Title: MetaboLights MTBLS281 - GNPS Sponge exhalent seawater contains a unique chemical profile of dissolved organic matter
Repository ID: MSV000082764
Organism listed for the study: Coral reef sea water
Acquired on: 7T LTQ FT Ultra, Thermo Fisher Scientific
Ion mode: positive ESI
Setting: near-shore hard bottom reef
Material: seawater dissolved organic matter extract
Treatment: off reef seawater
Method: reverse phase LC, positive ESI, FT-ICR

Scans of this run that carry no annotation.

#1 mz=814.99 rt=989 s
444.527|90  469.020|138  602.020|113  607.426|113  624.276|92  677.155|162  733.429|90  752.216|181  760.117|107  768.220|126  770.312|403  777.813|192  779.028|207  784.923|116  787.636|213  796.071|797  796.819|999  798.200|151

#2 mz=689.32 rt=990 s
421.258|43  435.176|51  499.347|36  508.165|47  561.161|240  614.239|45  627.286|56  628.204|46  635.293|54  643.191|86  645.302|54  646.918|45  653.101|349  653.937|89  670.266|177  671.061|999  672.009|135  677.917|38

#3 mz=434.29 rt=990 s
307.252|25  314.207|30  370.257|24  371.214|107  375.223|22  387.770|28  388.321|71  389.234|999  390.132|42  391.133|21  392.424|17  398.198|145  399.099|61  402.178|20  406.211|38  415.069|27  416.118|482  417.128|230

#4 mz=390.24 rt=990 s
166.021|98  179.145|68  180.029|128  181.075|999  181.998|768  194.056|110  209.114|521  210.089|620  260.105|112  330.280|68  344.141|187  344.889|109  346.198|99  355.119|91  362.168|61  372.149|929  373.028|181  390.243|382

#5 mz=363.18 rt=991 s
235.122|37  245.061|31  261.102|35  273.112|25  289.202|41  299.095|68  301.052|30  303.217|33  307.109|64  309.244|27  317.038|174  318.155|43  319.098|52  327.090|170  335.141|47  344.222|92  345.005|999  346.104|70

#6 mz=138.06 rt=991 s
69.067|97  81.946|166  93.865|44  94.969|92  95.999|999  96.939|846  110.009|657  110.988|88  119.977|698  121.016|412  135.121|87

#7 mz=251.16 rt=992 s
159.171|27  173.143|33  175.009|22  177.061|61  187.086|54  188.905|21  191.048|126  193.108|37  195.110|41  205.048|175  207.082|25  209.137|40  215.067|99  218.935|29  223.213|83  232.082|35  233.078|999  234.112|33

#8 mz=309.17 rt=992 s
108.934|38  177.052|58  189.099|33  203.106|61  213.175|65  231.068|317  245.141|32  247.080|42  249.174|112  263.085|146  264.173|37  265.152|49  273.170|171  277.003|36  281.180|95  290.236|106  291.094|999  292.131|33

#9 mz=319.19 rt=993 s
159.086|32  219.199|32  231.038|40  235.185|34  241.162|33  245.040|64  255.067|45  257.160|34  259.231|85  260.946|29  263.152|33  265.100|30  273.125|161  275.217|47  277.108|37  283.162|108  291.211|101  301.158|999

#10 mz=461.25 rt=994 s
315.033|50  333.232|191  334.287|52  379.239|59  389.183|38  397.166|82  399.110|76  401.106|38  407.148|75  415.128|160  416.317|59  417.281|74  424.435|39  425.198|199  426.377|43  442.314|196  443.196|999  444.204|80

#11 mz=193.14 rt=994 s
99.915|16  100.990|17  118.923|799  119.964|999  133.054|14  146.912|30  150.973|38  164.974|31  175.084|119  175.988|10

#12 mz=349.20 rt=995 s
179.132|23  249.093|21  257.136|16  261.030|17  271.132|20  275.096|33  285.116|60  287.109|25  289.118|39  295.120|27  303.144|120  304.174|28  305.112|45  313.096|151  317.162|19  321.254|18  331.143|999  332.150|32

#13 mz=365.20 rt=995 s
219.226|36  238.011|22  283.212|23  286.993|35  291.134|20  293.110|25  301.193|95  305.182|66  311.354|31  319.086|170  321.115|23  329.105|159  330.101|22  333.160|34  337.132|23  346.181|40  347.059|999  348.104|68

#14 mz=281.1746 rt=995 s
161.208|27  179.178|32  193.236|32  197.020|37  216.872|31  221.120|51  223.137|40  225.103|39  234.811|46  237.161|56  238.184|32  239.033|46  245.185|159  249.015|46  253.130|101  263.120|999  264.142|35  267.088|28

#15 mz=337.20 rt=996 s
151.017|144  189.015|72  207.119|181  209.115|76  209.966|55  235.110|999  249.108|90  263.088|36  273.072|46  277.090|78  281.217|53  287.095|65  291.063|139  301.046|191  305.131|277  309.119|76  319.109|920  320.062|45

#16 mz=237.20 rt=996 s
133.026|24  135.033|22  139.130|23  153.104|88  163.030|49  173.138|95  175.013|41  177.053|162  179.117|23  181.050|39  191.025|215  192.153|85  193.006|50  195.029|71  201.090|47  209.157|67  219.058|999  220.010|39

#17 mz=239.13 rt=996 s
153.087|10  163.097|12  175.111|14  177.115|15  179.040|999  181.063|18  182.958|18  193.030|46  194.962|16  197.019|46  203.026|20  211.068|42  220.043|12  220.939|503  221.954|14

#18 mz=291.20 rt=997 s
137.067|49  175.139|35  189.025|36  192.077|44  203.090|53  213.109|33  215.138|32  217.147|86  231.145|93  233.122|68  235.186|45  245.136|188  247.150|49  249.227|69  255.284|115  263.199|125  273.065|999  274.250|36

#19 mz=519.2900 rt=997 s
370.923|31  391.233|160  392.068|70  437.185|37  441.220|37  447.377|159  455.156|103  457.162|69  459.250|72  465.192|144  473.224|163  474.149|45  475.068|56  483.065|326  483.920|48  500.236|55  501.119|999  502.080|86

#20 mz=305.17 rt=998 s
189.098|28  203.084|27  207.205|34  217.105|45  231.092|45  241.169|74  243.079|65  245.096|92  247.177|51  249.118|35  259.063|192  261.091|62  263.101|89  269.107|126  277.116|75  286.217|28  287.107|999  287.969|56

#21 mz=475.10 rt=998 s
329.099|72  347.172|76  395.281|42  410.142|40  411.204|52  413.179|84  415.369|56  421.322|56  428.284|39  429.154|228  430.176|101  431.156|89  438.177|103  439.229|246  447.214|44  456.259|489  457.152|999  458.239|44

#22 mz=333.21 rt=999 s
205.254|19  206.051|17  231.039|21  245.193|34  255.236|21  257.130|22  259.161|32  269.108|89  271.119|34  273.189|42  275.323|18  279.143|20  287.222|199  289.204|26  291.072|26  297.085|177  305.188|40  315.100|999

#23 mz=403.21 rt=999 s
160.984|31  255.097|35  275.081|110  276.164|34  321.346|31  325.217|28  331.007|33  339.177|82  341.253|48  343.073|91  345.167|51  357.256|134  358.156|48  359.144|98  367.133|128  375.294|35  385.126|999  386.201|37

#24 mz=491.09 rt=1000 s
317.158|21  345.123|34  363.117|19  367.147|24  408.999|52  416.963|39  427.323|32  431.274|38  437.293|43  445.196|120  446.157|35  446.957|68  455.173|218  458.822|20  463.250|38  472.160|143  473.168|999  474.116|32

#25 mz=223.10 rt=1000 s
84.958|43  94.893|23  139.034|130  148.982|771  151.039|32  160.993|23  162.970|149  165.108|69  167.010|44  176.954|186  178.050|24  180.952|75  187.124|54  190.994|25  195.169|74  204.180|94  205.021|999  206.160|44

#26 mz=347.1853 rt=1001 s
219.204|27  247.055|24  254.772|26  259.012|35  265.139|23  269.049|29  273.148|25  283.121|51  285.155|39  287.125|45  289.134|27  301.171|199  303.148|44  305.265|31  311.096|109  319.142|38  329.107|999  330.136|34

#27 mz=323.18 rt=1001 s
216.987|48  220.992|38  235.158|47  245.151|50  249.067|45  259.162|57  261.107|38  263.178|101  267.024|45  269.118|32  277.117|189  279.077|86  281.089|44  287.099|156  291.189|39  293.252|40  295.098|72  305.083|999

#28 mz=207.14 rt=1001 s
98.853|27  123.061|42  135.144|25  137.104|48  144.946|30  147.046|73  149.002|71  151.107|72  161.089|76  163.100|54  165.056|999  166.096|25  170.971|38  179.094|137  180.130|21  189.042|365  189.933|37  192.003|39

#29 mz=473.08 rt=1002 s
219.129|50  327.230|186  345.133|183  367.079|46  373.115|39  385.155|34  399.016|55  408.374|33  409.019|108  411.153|56  412.094|36  427.119|229  428.133|85  429.189|143  436.324|59  437.103|244  454.163|388  455.128|999

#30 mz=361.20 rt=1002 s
242.295|28  257.113|29  279.090|46  281.037|33  287.059|43  297.084|75  298.960|51  301.073|74  303.150|36  315.160|155  316.162|31  317.159|89  325.216|156  329.118|47  333.138|62  342.238|62  343.037|999  344.128|44

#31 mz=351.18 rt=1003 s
251.153|23  263.057|23  273.164|33  275.199|31  287.049|63  291.049|69  293.208|37  295.077|31  297.114|37  305.129|138  306.023|49  307.240|45  315.101|227  319.250|36  323.237|37  332.262|88  333.117|999  334.104|55

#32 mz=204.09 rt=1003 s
110.109|16  126.005|574  137.970|96  142.126|24  144.082|37  147.945|23  154.014|22  158.053|17  159.857|39  161.128|39  161.981|48  167.952|312  171.809|17  173.962|26  175.993|105  185.925|999  186.922|35  189.128|24

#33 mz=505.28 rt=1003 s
377.199|133  393.188|32  423.259|52  425.287|36  431.309|35  433.225|45  440.920|90  443.105|88  445.167|46  451.112|56  459.160|126  460.152|50  461.058|57  469.094|311  470.029|76  487.102|999  488.189|137  496.236|40

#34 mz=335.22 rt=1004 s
188.997|43  207.044|89  208.045|51  233.188|21  257.169|20  259.063|20  261.135|21  271.181|50  273.054|57  275.099|55  281.198|33  289.016|170  291.034|32  299.092|163  305.124|20  307.021|39  317.084|999  318.099|38

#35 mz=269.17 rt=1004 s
140.976|60  163.211|37  177.182|36  185.063|54  195.149|45  197.056|30  205.043|37  209.148|113  210.142|31  211.167|33  213.059|104  215.150|35  223.150|176  225.178|64  227.164|98  233.167|196  241.107|124  251.053|999

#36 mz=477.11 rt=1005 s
314.058|33  331.109|36  349.228|102  357.091|29  379.155|28  413.090|115  423.247|75  430.188|33  431.162|183  432.140|71  433.208|75  435.431|32  440.263|56  441.084|231  442.107|36  458.186|332  459.133|999  460.150|48

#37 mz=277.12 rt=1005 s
135.067|28  175.099|31  189.124|22  191.032|17  199.062|18  213.112|26  217.145|37  231.137|160  233.178|26  235.213|61  236.166|26  241.167|36  245.034|25  247.225|22  249.099|748  259.086|999  260.175|32  262.027|90

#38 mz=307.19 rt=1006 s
169.003|44  180.026|36  191.077|39  207.068|29  209.025|31  233.146|35  243.168|57  247.081|91  249.119|29  261.057|199  263.127|34  265.198|27  271.103|188  275.161|32  279.209|56  288.104|25  289.037|999  290.080|46

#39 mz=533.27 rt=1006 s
385.227|31  405.105|197  405.962|46  441.198|35  469.233|76  471.278|41  473.412|42  479.076|68  487.083|104  487.905|49  489.257|119  497.085|282  498.138|42  501.184|36  514.100|51  515.054|999  516.229|119  524.242|44

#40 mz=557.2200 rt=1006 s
281.023|245  299.013|225  367.064|322  385.124|358  429.192|71  453.151|662  471.195|362  493.294|67  495.310|95  511.161|182  512.228|170  513.110|126  520.209|83  521.170|353  522.076|64  538.259|200  539.202|999  540.019|124

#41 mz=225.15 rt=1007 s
95.067|73  109.033|50  123.024|102  126.965|72  136.988|41  146.979|40  149.079|28  151.091|38  165.037|90  166.961|39  169.083|59  178.974|227  183.100|86  189.105|163  197.095|141  206.151|44  207.068|999  210.270|63

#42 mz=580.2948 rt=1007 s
259.005|216  277.081|125  344.869|467  362.932|609  430.985|546  448.892|711  499.248|140  517.034|300  518.196|123  527.042|118  534.160|192  535.047|442  536.099|144  544.410|151  545.186|282  561.275|211  562.165|999  563.106|661

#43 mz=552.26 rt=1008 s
424.282|20  431.249|27  449.121|108  470.950|37  488.124|52  489.172|75  494.349|20  507.358|65  508.203|41  509.423|28  514.956|28  516.168|50  517.133|105  521.914|20  523.267|19  533.195|155  534.113|416  534.989|999

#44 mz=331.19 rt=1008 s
159.122|26  203.031|64  243.096|36  253.142|44  257.157|56  267.098|108  269.145|30  271.224|84  275.082|30  285.125|170  287.021|68  289.092|35  295.150|240  299.096|39  303.105|64  313.146|999  313.689|37  314.294|25

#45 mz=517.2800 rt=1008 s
287.170|37  371.156|62  389.252|137  435.213|58  453.373|54  455.202|40  457.092|30  463.147|90  471.335|142  472.260|34  473.266|67  481.073|311  485.506|39  489.066|71  498.404|50  499.173|999  500.142|79  502.389|41

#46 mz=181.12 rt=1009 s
92.936|26  94.947|149  106.950|201  108.945|34  119.069|34  120.971|125  122.961|86  124.972|56  134.984|999  137.011|57  138.968|166  145.011|193  152.961|67  162.975|925  164.056|18  166.110|25

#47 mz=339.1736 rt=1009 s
236.116|26  247.162|21  279.204|23  283.193|16  293.030|44  295.192|19  296.130|25  297.237|21  303.069|53  306.177|16  307.153|20  309.114|87  311.189|18  321.014|322  322.187|16  323.177|48  324.133|999  325.212|191

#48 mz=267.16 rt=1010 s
137.119|23  169.135|27  182.980|22  197.211|25  203.076|34  205.187|65  207.088|79  209.180|29  211.105|32  221.051|150  222.082|19  223.118|66  225.079|42  231.015|136  235.157|37  239.066|68  249.067|999  249.867|37

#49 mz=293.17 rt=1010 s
159.094|40  177.052|40  205.064|45  219.176|104  220.126|51  229.093|80  231.167|68  233.167|98  235.097|42  237.004|59  243.091|34  247.093|230  249.179|71  251.136|100  257.038|164  261.182|47  265.189|68  275.051|999

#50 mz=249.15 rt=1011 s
134.980|24  146.938|23  161.151|29  171.207|29  175.058|25  179.023|31  185.107|42  187.224|30  189.074|334  191.055|34  192.991|58  203.018|197  204.995|64  207.004|71  213.076|62  216.977|40  221.030|94  231.041|999

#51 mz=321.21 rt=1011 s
149.012|30  177.149|31  201.189|31  217.205|29  219.271|31  228.978|40  243.165|30  247.069|42  257.009|72  259.156|43  261.078|71  275.067|174  277.179|49  279.125|42  285.182|178  289.081|37  293.081|39  303.118|999

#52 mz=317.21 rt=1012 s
189.165|40  215.148|47  217.212|41  229.162|39  239.178|48  243.095|51  245.240|37  247.096|36  253.189|52  257.048|138  259.111|56  271.162|185  273.120|87  275.152|49  281.176|148  285.103|82  289.104|65  299.048|999

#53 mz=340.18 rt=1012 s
263.044|34  277.000|53  294.168|92  295.118|109  296.034|34  297.169|91  298.238|50  304.185|84  305.154|73  310.337|51  311.242|36  311.976|33  321.159|70  322.168|481  323.053|582  324.194|361  325.156|999  326.223|172

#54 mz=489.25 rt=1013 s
343.214|32  361.203|96  362.263|54  373.194|39  389.132|37  406.978|38  417.470|33  425.131|91  427.158|46  428.193|31  429.105|47  435.112|35  443.158|107  445.125|57  453.217|287  470.237|226  471.171|999  472.087|83

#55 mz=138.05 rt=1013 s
67.083|18  81.064|79  82.088|130  92.067|81  95.987|999  96.964|704  110.045|402  119.992|566  121.068|145

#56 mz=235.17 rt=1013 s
132.938|35  147.097|31  161.048|60  165.070|35  173.176|45  175.020|834  177.060|41  179.001|190  189.076|170  191.225|28  193.193|129  194.039|29  199.129|134  205.148|28  207.090|99  217.020|999  218.183|30  220.049|28

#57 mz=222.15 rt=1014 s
87.928|51  129.972|55  147.022|50  148.023|472  164.110|46  165.025|50  166.183|67  175.102|59  176.200|124  177.145|43  178.048|245  180.049|120  193.072|70  193.997|183  203.121|56  204.038|999  204.953|172  207.183|69

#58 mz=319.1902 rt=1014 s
191.138|39  203.072|62  217.161|38  233.168|53  243.255|34  245.124|82  255.134|98  257.158|56  259.157|94  261.246|36  263.021|41  273.179|230  275.172|62  277.067|36  283.108|163  287.212|41  291.123|57  301.151|999

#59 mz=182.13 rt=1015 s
94.959|40  96.063|97  106.899|47  107.977|100  121.076|32  122.090|89  124.047|66  126.061|50  135.004|91  136.024|999  138.098|56  138.979|48  140.022|213  146.095|232  154.017|81  164.035|998  164.927|47  182.127|128

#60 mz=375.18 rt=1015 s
229.041|45  247.127|112  248.042|69  301.054|29  311.158|100  313.144|47  315.053|95  328.207|31  329.057|224  330.020|46  331.194|63  333.187|27  339.109|160  343.111|45  347.205|36  356.276|132  357.119|999  358.141|70

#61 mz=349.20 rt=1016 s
151.074|27  243.308|22  261.146|23  263.027|25  285.144|53  286.882|23  289.087|64  291.091|37  293.130|21  295.271|26  303.076|155  305.219|43  313.055|157  317.213|35  321.183|28  330.354|29  331.099|999  332.087|50

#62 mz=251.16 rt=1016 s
145.053|18  163.154|29  165.003|18  173.114|51  177.145|33  187.063|50  189.133|25  191.114|143  193.180|155  195.056|34  205.115|175  207.070|29  209.032|71  215.126|68  221.183|18  223.070|50  232.046|20  233.110|999

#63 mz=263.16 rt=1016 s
134.966|38  137.097|30  163.144|32  175.118|29  185.164|48  189.113|39  199.185|44  201.169|44  203.069|116  205.078|33  207.076|38  217.040|212  219.108|61  221.024|77  227.127|104  230.955|32  235.070|90  245.040|999

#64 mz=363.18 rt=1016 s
217.131|33  235.079|35  245.220|27  265.115|32  289.096|35  299.256|48  301.148|29  303.128|54  305.266|33  309.173|47  317.110|144  320.362|35  327.058|195  331.128|69  334.998|34  344.151|59  345.148|999  346.135|52

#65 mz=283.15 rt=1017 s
124.971|47  160.914|35  177.098|47  183.153|36  205.124|278  211.071|76  213.044|94  223.091|999  225.285|51  227.141|38  237.094|182  239.108|74  241.053|49  247.037|194  251.140|41  255.121|107  265.077|979  266.262|45

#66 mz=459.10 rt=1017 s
189.091|39  313.101|52  331.096|67  377.098|46  385.220|38  395.267|130  397.168|74  401.189|79  412.244|53  413.225|240  414.161|74  415.167|118  422.141|42  423.124|300  427.149|50  440.202|445  441.131|999  442.151|43

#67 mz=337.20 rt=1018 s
151.081|26  158.917|25  189.178|34  191.155|27  203.041|36  207.221|34  235.096|175  249.144|36  273.099|43  277.101|70  291.176|88  293.114|64  301.270|127  305.202|57  309.135|40  318.329|28  319.136|999  319.998|33

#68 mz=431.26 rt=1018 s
215.121|33  261.077|38  303.262|46  304.246|35  313.194|48  331.350|58  367.316|34  369.214|35  371.291|574  372.188|109  376.864|47  385.167|167  386.144|53  387.290|121  395.166|239  412.354|37  413.167|999  414.195|87

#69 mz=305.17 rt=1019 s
165.169|45  177.962|31  187.032|29  189.063|31  217.109|34  227.130|33  231.120|86  241.040|55  242.992|34  245.133|204  247.095|77  259.071|198  261.206|36  263.011|56  269.014|141  277.087|51  286.228|78  287.087|999

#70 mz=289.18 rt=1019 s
173.172|40  187.078|49  190.941|31  201.176|33  203.197|25  205.211|33  225.141|51  229.131|94  231.212|31  233.089|68  243.048|234  245.204|58  247.051|82  253.029|102  259.317|31  260.090|34  261.264|97  271.081|999

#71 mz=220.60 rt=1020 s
146.962|86  160.112|218  161.068|187  163.097|85  163.976|84  165.122|164  174.118|107  174.959|305  177.070|193  178.076|217  179.057|264  185.073|142  192.127|204  193.141|160  202.103|746  203.059|999  204.089|131  206.093|170

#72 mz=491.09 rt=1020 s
276.980|21  327.246|24  345.204|27  363.013|148  403.319|22  409.059|23  417.139|28  427.250|115  429.176|32  431.187|26  437.190|59  445.060|115  454.075|43  455.156|266  463.142|32  472.190|172  473.083|999  474.058|50

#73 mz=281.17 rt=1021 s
124.963|27  167.067|30  193.147|27  209.161|31  217.212|32  219.210|40  221.061|98  223.104|32  225.246|58  235.058|168  237.161|31  239.160|81  245.031|162  249.029|86  253.067|85  254.237|25  263.056|999  266.244|29

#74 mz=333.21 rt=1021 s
227.197|24  245.289|24  257.223|28  259.184|59  261.225|28  269.184|115  271.188|27  273.146|74  275.148|34  277.040|24  287.217|187  291.119|28  297.054|165  301.194|37  303.246|36  305.202|54  315.157|999  316.108|31
